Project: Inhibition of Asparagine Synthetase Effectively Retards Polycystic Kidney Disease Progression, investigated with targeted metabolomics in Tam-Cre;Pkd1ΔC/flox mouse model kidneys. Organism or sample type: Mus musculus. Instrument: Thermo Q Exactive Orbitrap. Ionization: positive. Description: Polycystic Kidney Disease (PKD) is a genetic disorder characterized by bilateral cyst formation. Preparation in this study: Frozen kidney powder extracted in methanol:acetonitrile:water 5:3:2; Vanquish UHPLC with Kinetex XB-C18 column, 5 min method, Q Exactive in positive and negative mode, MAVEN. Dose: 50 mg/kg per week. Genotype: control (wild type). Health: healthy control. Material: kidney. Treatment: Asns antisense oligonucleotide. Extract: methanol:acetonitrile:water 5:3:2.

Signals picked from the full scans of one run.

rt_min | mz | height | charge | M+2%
1.79 | 459.198 | 2.5e5 | - | -
1.79 | 234.079 | 2.4e5 | - | -
1.79 | 262.165 | 2.3e5 | - | -
1.79 | 306.137 | 2.0e5 | - | -
1.79 | 135.102 | 1.8e5 | - | -
1.79 | 141.091 | 1.6e5 | - | -
1.79 | 258.080 | 1.5e5 | - | -
1.79 | 201.123 | 1.5e5 | - | -
1.79 | 326.171 | 1.5e5 | - | -
1.79 | 187.096 | 1.3e5 | - | -
1.79 | 204.087 | 1.2e5 | - | -
1.79 | 227.128 | 1.8e6 | - | -
1.79 | 182.081 | 1.3e6 | - | -
1.79 | 358.207 | 8.1e5 | - | -
1.79 | 406.207 | 6.3e5 | - | -
1.79 | 302.150 | 5.5e5 | - | -
1.79 | 358.113 | 5.2e5 | - | -
1.79 | 633.738 | 4.9e5 | - | -
1.79 | 120.045 | 4.7e5 | - | -
1.79 | 791.671 | 3.3e5 | - | -
1.79 | 472.275 | 3.2e5 | - | -
1.79 | 411.162 | 3.0e5 | - | -
1.79 | 346.197 | 2.4e5 | - | -
1.79 | 203.128 | 2.3e5 | - | -
1.80 | 209.117 | 1.2e6 | 1 | -
1.80 | 217.097 | 8.5e5 | - | -
1.80 | 402.233 | 7.3e5 | - | -
1.80 | 656.154 | 3.4e5 | - | -
1.80 | 380.182 | 2.5e5 | - | -
1.80 | 191.107 | 2.2e5 | - | -
1.80 | 285.144 | 2.1e5 | - | -
1.80 | 820.192 | 2.1e5 | - | -
1.80 | 428.189 | 2.1e5 | - | -
1.80 | 407.189 | 1.9e5 | - | -
1.80 | 322.132 | 1.6e5 | - | -
1.80 | 149.096 | 1.5e5 | - | -
1.80 | 211.097 | 1.2e5 | - | -
1.80 | 167.070 | 1.2e5 | - | -
1.80 | 437.236 | 1.8e6 | - | -
1.80 | 279.170 | 1.0e6 | - | -
1.80 | 189.127 | 6.9e5 | - | -
1.80 | 224.092 | 6.4e5 | - | -
1.80 | 207.138 | 6.2e5 | - | -
1.80 | 185.081 | 6.0e5 | - | -
1.80 | 417.118 | 5.2e5 | - | -
1.80 | 446.259 | 5.0e5 | - | -
1.80 | 201.160 | 4.6e5 | - | -
1.80 | 516.302 | 3.1e5 | - | -
1.80 | 290.196 | 3.1e5 | - | -
1.80 | 130.159 | 3.0e5 | - | -
1.80 | 309.145 | 2.5e5 | - | -
1.80 | 165.055 | 2.5e5 | - | -
1.80 | 452.155 | 2.5e5 | - | -
1.80 | 288.181 | 2.4e5 | - | -
1.80 | 320.116 | 2.1e5 | - | -
1.80 | 328.187 | 1.9e5 | - | -
1.80 | 425.239 | 1.8e5 | - | -
1.80 | 122.027 | 1.6e5 | - | -
1.80 | 331.223 | 1.6e5 | - | -
1.80 | 212.128 | 1.6e5 | - | -
1.80 | 307.093 | 1.4e5 | - | -
1.80 | 174.112 | 1.3e5 | - | -
1.80 | 154.086 | 1.2e5 | - | -
1.80 | 287.149 | 1.2e5 | - | -
1.80 | 268.154 | 1.1e5 | - | -
1.80 | 459.280 | 2.0e6 | 1 | -
1.80 | 301.212 | 1.9e6 | - | -
1.80 | 481.262 | 1.8e6 | 1 | -
1.80 | 525.288 | 1.7e6 | - | -
1.80 | 497.134 | 1.7e6 | 1 | -
1.80 | 280.121 | 1.4e6 | - | -
1.80 | 296.160 | 6.5e5 | - | -
1.80 | 202.107 | 4.6e5 | - | -
1.80 | 490.286 | 4.4e5 | - | -
1.80 | 240.159 | 3.3e5 | - | -
1.80 | 267.098 | 3.0e5 | - | -
1.80 | 178.086 | 3.0e5 | - | -
1.80 | 361.113 | 2.8e5 | - | -
1.80 | 234.007 | 2.3e5 | - | -
1.80 | 259.165 | 1.7e5 | - | -
1.80 | 208.133 | 1.5e5 | - | -
1.80 | 238.144 | 1.4e5 | - | -
1.80 | 705.368 | 1.4e5 | - | -
1.80 | 154.050 | 1.3e5 | - | -
1.81 | 569.314 | 1.8e6 | - | -
1.81 | 461.108 | 1.8e6 | 1 | -
1.81 | 613.341 | 1.6e6 | - | -
1.81 | 205.053 | 1.3e6 | - | -
1.81 | 263.095 | 1.2e6 | - | -
1.81 | 155.107 | 1.1e6 | - | -
1.81 | 192.069 | 1.1e6 | - | -
1.81 | 276.126 | 8.9e5 | - | -
1.81 | 134.060 | 6.6e5 | - | -
1.81 | 237.160 | 5.0e5 | - | -
1.81 | 269.150 | 4.6e5 | - | -
1.81 | 356.116 | 4.5e5 | - | -
1.81 | 231.134 | 4.4e5 | - | -
1.81 | 206.081 | 4.3e5 | - | -
1.81 | 236.095 | 4.0e5 | - | -
1.81 | 158.081 | 3.7e5 | - | -
